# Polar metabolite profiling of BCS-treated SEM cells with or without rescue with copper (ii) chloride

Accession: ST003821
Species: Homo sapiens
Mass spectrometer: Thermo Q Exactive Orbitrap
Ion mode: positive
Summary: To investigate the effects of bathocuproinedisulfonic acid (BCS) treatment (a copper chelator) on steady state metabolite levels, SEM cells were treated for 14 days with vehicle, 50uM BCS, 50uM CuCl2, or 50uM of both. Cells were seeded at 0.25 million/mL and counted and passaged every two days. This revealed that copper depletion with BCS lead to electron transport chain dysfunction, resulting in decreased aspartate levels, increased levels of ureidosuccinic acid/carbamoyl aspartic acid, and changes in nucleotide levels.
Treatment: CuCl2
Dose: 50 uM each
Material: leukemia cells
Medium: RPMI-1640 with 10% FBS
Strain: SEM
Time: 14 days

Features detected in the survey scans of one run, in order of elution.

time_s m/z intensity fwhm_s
562 208.081 6.8e4 10
562 175.123 6.3e4 28
563 233.077 4.9e5 15
563 191.066 3.5e5 16
563 369.052 1.3e5 16
563 254.086 9.9e4 18
563 294.116 9.3e4 28
563 222.061 9.2e4 21
563 319.063 8.7e4 9
563 321.078 8.5e4 9
563 161.056 7.9e4 10
563 262.103 7.4e4 12
563 130.123 6.3e4 13
565 164.055 6.8e5 16
565 212.053 4.0e5 9
565 361.171 2.0e5 10
565 146.045 1.4e5 21
565 263.074 1.4e5 13
565 255.058 1.1e5 9
565 419.187 7.2e4 10
565 259.042 7.0e4 12
565 250.988 6.3e4 15
566 355.067 7.0e5 30
566 87.044 6.6e5 10
566 86.060 6.5e5 13
566 172.060 2.1e5 18
566 199.071 1.6e5 15
566 367.092 1.3e5 42
566 247.045 8.9e4 8
566 316.176 7.7e4 15
568 101.060 3.7e5 13
568 100.076 2.3e5 12
568 274.103 1.5e5 15
568 304.113 1.1e5 7
568 134.045 8.5e4 16
568 203.066 8.4e4 12
568 201.039 8.4e4 6
568 166.071 8.3e4 15
568 115.075 7.8e4 65
568 289.053 6.5e4 10
569 537.041 5.0e5 28
569 234.077 4.5e5 25
569 666.129 2.6e5 13
569 257.077 1.7e5 21
569 227.148 1.4e5 9
569 144.077 1.1e5 28
569 336.022 1.0e5 13
569 294.081 9.7e4 27
569 360.149 8.6e4 13
569 276.071 7.8e4 21
569 264.071 7.8e4 9
571 721.502 5.6e5 80
571 267.097 5.2e5 10
571 120.044 2.9e5 10
571 365.104 2.3e5 19
571 307.113 1.5e5 12
571 441.269 1.4e5 12
571 457.303 1.2e5 61
571 321.091 1.2e5 13
571 311.179 1.2e5 52
571 278.086 1.1e5 9
571 256.093 1.0e5 9
571 204.044 9.8e4 40
572 227.114 4.4e5 10
572 162.076 3.3e5 34
572 339.063 2.5e5 7
572 148.938 2.4e5 9
572 370.002 1.8e5 7
572 150.076 1.7e5 9
572 194.085 1.7e5 15
572 205.086 1.6e5 73
572 210.097 1.6e5 6
572 377.165 1.5e5 74
572 158.165 1.5e5 30
572 371.040 1.4e5 18
572 393.289 1.2e5 600
572 237.169 1.2e5 18
572 293.098 1.1e5 18
572 186.124 1.1e5 49
572 396.197 1.0e5 65
572 125.096 8.3e4 27
574 226.038 5.1e5 12
574 131.047 4.4e5 10
574 85.028 3.8e5 9
574 153.071 3.6e5 10
574 351.032 3.6e5 9
574 89.055 3.2e5 9
574 244.165 3.0e5 12
574 79.043 2.9e5 10
574 495.074 2.0e5 6
574 358.071 1.7e5 9
574 353.027 1.4e5 7
574 241.154 1.4e5 16
574 100.039 1.4e5 27
574 540.045 1.3e5 7
574 152.032 1.2e5 6
574 135.060 1.2e5 7
574 91.054 1.1e5 15
574 145.097 1.0e5 10
575 295.112 4.6e5 10
575 107.065 3.0e5 9
575 98.983 2.6e5 7
575 147.190 2.3e5 9
575 250.051 1.9e5 21
575 184.108 1.7e5 16
575 359.147 1.6e5 9
575 89.060 1.4e5 129
575 168.138 1.4e5 21
575 213.094 1.3e5 9
575 159.113 1.2e5 13
575 100.087 1.1e5 10
575 193.159 1.0e5 71
577 90.091 3.0e5 55
577 198.053 2.3e5 7
577 129.139 2.2e5 19
578 399.127 6.4e5 7
578 353.107 4.4e5 7
578 421.109 3.1e5 6
580 102.128 5.6e5 65
580 602.026 1.5e5 16
580 681.476 1.2e5 25
580 102.091 1.2e5 28
581 265.111 6.2e5 31
581 339.106 5.6e5 12
581 284.032 3.4e5 19
581 156.042 2.5e5 19
581 172.153 2.4e5 60
581 366.023 2.3e5 19
581 237.196 1.8e5 25
581 328.109 1.7e5 24
581 538.134 1.6e5 13
581 80.973 1.6e5 13
581 536.165 1.6e5 52
581 122.071 1.4e5 28
583 86.096 6.9e5 18
583 185.291 4.8e5 15
583 182.867 4.5e5 16
583 297.587 2.7e5 9
583 71.072 2.3e5 7
583 405.094 2.1e5 6
583 91.783 2.1e5 10
583 128.107 1.2e5 82
584 294.054 3.5e5 265
584 136.060 3.2e5 13
584 371.131 3.1e5 6
584 469.655 2.2e5 7
584 286.590 1.8e5 12
584 166.026 1.6e5 15
584 173.165 1.2e5 36
584 280.162 9.8e4 13
586 367.157 6.4e5 9
586 263.049 5.9e5 33
586 220.082 3.5e5 30
586 572.184 3.3e5 7
586 187.080 2.9e5 19
586 176.055 2.5e5 7
586 487.072 2.0e5 12
586 449.087 1.7e5 10
586 139.112 1.6e5 12
586 353.122 1.3e5 15
586 434.333 1.3e5 28
586 107.070 1.1e5 48
587 184.100 4.6e5 19
587 104.107 3.3e5 6
587 378.122 3.1e5 10
587 213.159 1.9e5 16
587 203.175 1.9e5 112
587 302.243 1.2e5 42
587 120.056 1.1e5 88
587 120.102 1.0e5 15
589 184.007 3.8e5 24
589 265.079 1.7e5 12
590 182.868 3.2e5 13
590 202.977 1.8e5 16
590 184.106 1.7e5 15
590 187.180 1.7e5 16
590 183.029 1.4e5 21
590 121.045 1.3e5 15
590 441.269 1.3e5 46
590 254.108 1.1e5 54
592 710.112 7.8e5 12
592 398.080 2.3e5 12
592 151.112 1.4e5 10
592 146.045 1.1e5 15
592 132.102 1.0e5 169
592 124.039 1.0e5 28
592 141.066 7.2e4 7
593 563.119 2.0e5 15
593 116.034 1.3e5 19
593 296.096 1.2e5 21
593 112.076 1.1e5 43
593 393.101 9.3e4 12
593 87.104 7.6e4 15
595 691.132 7.8e5 10
595 76.458 2.0e5 12
595 92.046 1.8e5 18
595 227.183 1.3e5 28
595 395.993 1.2e5 57
595 139.988 1.2e5 12
595 169.086 1.0e5 34
